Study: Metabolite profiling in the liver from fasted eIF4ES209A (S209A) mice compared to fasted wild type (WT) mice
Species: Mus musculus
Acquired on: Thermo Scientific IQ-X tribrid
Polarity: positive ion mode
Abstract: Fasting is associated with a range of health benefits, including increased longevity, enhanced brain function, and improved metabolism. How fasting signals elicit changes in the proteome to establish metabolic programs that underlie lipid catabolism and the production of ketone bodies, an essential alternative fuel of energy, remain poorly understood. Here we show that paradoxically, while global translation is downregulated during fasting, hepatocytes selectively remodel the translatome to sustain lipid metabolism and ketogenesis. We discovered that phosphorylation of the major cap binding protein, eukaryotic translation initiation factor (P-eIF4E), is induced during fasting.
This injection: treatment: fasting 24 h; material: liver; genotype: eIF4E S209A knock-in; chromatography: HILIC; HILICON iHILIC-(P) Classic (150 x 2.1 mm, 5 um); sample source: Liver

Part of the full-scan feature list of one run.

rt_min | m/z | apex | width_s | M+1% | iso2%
7.63 | 87.019 | 2.4e5 | 10 | - | -
7.63 | 340.161 | 2.3e5 | 15 | - | -
7.63 | 131.047 | 2.2e5 | 15 | - | -
7.63 | 77.236 | 7.8e4 | 9 | - | -
7.63 | 77.238 | 6.2e4 | 7 | - | -
7.63 | 346.370 | 4.9e4 | 6 | - | -
7.65 | 595.159 | 2.5e5 | 9 | - | -
7.65 | 326.109 | 1.9e5 | 10 | - | -
7.65 | 147.546 | 1.0e5 | 10 | - | -
7.65 | 87.055 | 9.6e4 | 12 | - | -
7.65 | 146.609 | 9.4e4 | 9 | - | -
7.65 | 130.441 | 5.4e4 | 12 | - | -
7.65 | 717.115 | 5.1e4 | 6 | - | -
7.65 | 349.785 | 4.8e4 | 7 | - | -
7.65 | 129.661 | 4.6e4 | 9 | - | -
7.68 | 330.073 | 3.1e5 | 10 | - | -
7.68 | 348.091 | 2.4e5 | 10 | - | -
7.68 | 290.087 | 1.7e5 | 10 | - | -
7.68 | 197.107 | 1.5e5 | 7 | - | -
7.68 | 319.150 | 1.2e5 | 9 | - | -
7.68 | 188.593 | 6.9e4 | 7 | - | -
7.70 | 345.079 | 2.8e5 | 10 | - | -
7.70 | 77.022 | 2.1e5 | 10 | - | -
7.70 | 77.023 | 1.9e5 | 10 | - | -
7.70 | 233.059 | 1.8e5 | 10 | - | -
7.70 | 162.022 | 1.4e5 | 10 | - | -
7.70 | 358.165 | 1.1e5 | 15 | - | -
7.70 | 393.206 | 7.4e4 | 9 | - | -
7.70 | 216.063 | 6.5e4 | 6 | - | -
7.73 | 367.151 | 1.5e5 | 9 | - | -
7.73 | 216.073 | 8.6e4 | 7 | - | -
7.75 | 360.142 | 1.8e5 | 7 | - | -
7.75 | 249.145 | 1.5e5 | 7 | - | -
7.75 | 573.140 | 1.2e5 | 7 | - | -
7.75 | 320.053 | 9.3e4 | 7 | - | -
7.75 | 186.088 | 6.9e4 | 7 | - | -
7.75 | 248.032 | 4.6e4 | 22 | - | -
7.77 | 88.112 | 4.1e5 | 18 | - | -
7.77 | 332.562 | 3.9e5 | 6 | 44 | -
7.77 | 971.200 | 3.6e5 | 7 | 49 | -
7.77 | 173.092 | 3.3e5 | 7 | - | -
7.77 | 131.034 | 2.8e5 | 6 | - | -
7.77 | 175.108 | 2.7e5 | 7 | - | -
7.77 | 172.061 | 2.7e5 | 7 | - | -
7.77 | 230.140 | 2.6e5 | 58 | - | -
7.77 | 149.058 | 2.4e5 | 7 | - | -
7.77 | 413.109 | 2.0e5 | 4 | - | -
7.77 | 428.038 | 1.8e5 | 6 | - | -
7.77 | 166.028 | 1.8e5 | 6 | - | -
7.77 | 73.902 | 1.8e5 | 6 | - | -
7.77 | 166.032 | 1.7e5 | 6 | - | -
7.77 | 686.098 | 1.5e5 | 9 | - | -
7.77 | 73.903 | 1.5e5 | 6 | - | -
7.77 | 336.166 | 1.5e5 | 7 | - | -
7.77 | 519.180 | 1.3e5 | 10 | - | -
7.77 | 172.116 | 1.3e5 | 21 | - | -
7.77 | 524.058 | 1.3e5 | 6 | - | -
7.77 | 380.156 | 1.2e5 | 9 | - | -
7.77 | 289.177 | 1.1e5 | 6 | - | -
7.77 | 246.181 | 1.1e5 | 9 | - | -
7.77 | 271.167 | 1.0e5 | 21 | - | -
7.77 | 941.799 | 1.0e5 | 9 | - | -
7.77 | 610.832 | 9.7e4 | 6 | - | -
7.77 | 231.134 | 9.3e4 | 7 | - | -
7.77 | 290.124 | 8.4e4 | 6 | - | -
7.77 | 312.194 | 7.8e4 | 10 | - | -
7.77 | 84.081 | 7.4e4 | 6 | - | -
7.77 | 127.087 | 6.6e4 | 13 | - | -
7.77 | 359.104 | 6.5e4 | 7 | - | -
7.77 | 213.093 | 6.3e4 | 7 | - | -
7.77 | 130.123 | 6.0e4 | 6 | - | -
7.77 | 100.039 | 6.0e4 | 9 | - | -
7.77 | 579.234 | 5.8e4 | 9 | - | -
7.77 | 288.193 | 5.7e4 | 15 | - | -
7.77 | 124.052 | 5.6e4 | 17 | - | -
7.80 | 72.044 | 4.5e5 | 8 | - | -
7.80 | 323.145 | 2.2e5 | 11 | - | -
7.80 | 117.066 | 1.7e5 | 9 | - | -
7.80 | 234.088 | 1.6e5 | 9 | - | -
7.80 | 174.087 | 1.3e5 | 10 | - | -
7.80 | 291.138 | 7.2e4 | 13 | - | -
7.80 | 805.894 | 5.3e4 | 12 | - | -
7.80 | 155.154 | 5.3e4 | 9 | - | -
7.82 | 287.135 | 8.3e4 | 9 | - | -
7.82 | 115.050 | 3.2e4 | 15 | - | -
7.85 | 175.072 | 4.6e5 | 9 | - | -
7.85 | 216.087 | 1.2e5 | 8 | - | -
7.85 | 300.120 | 6.6e4 | 8 | - | -
7.85 | 278.081 | 6.0e4 | 9 | - | -
7.85 | 473.120 | 5.2e4 | 8 | - | -
7.85 | 80.049 | 3.3e4 | 70 | - | -
7.87 | 116.107 | 2.9e5 | 14 | - | -
7.87 | 220.082 | 2.9e5 | 20 | 9 | -
7.87 | 156.069 | 1.1e5 | 8 | - | -
7.87 | 343.165 | 6.7e4 | 8 | - | -
7.87 | 185.627 | 6.6e4 | 22 | - | -
7.87 | 235.634 | 6.5e4 | 9 | - | -
7.87 | 304.162 | 4.4e4 | 6 | - | -
7.87 | 248.113 | 3.9e4 | 20 | - | -
7.87 | 247.048 | 3.4e4 | 52 | - | -
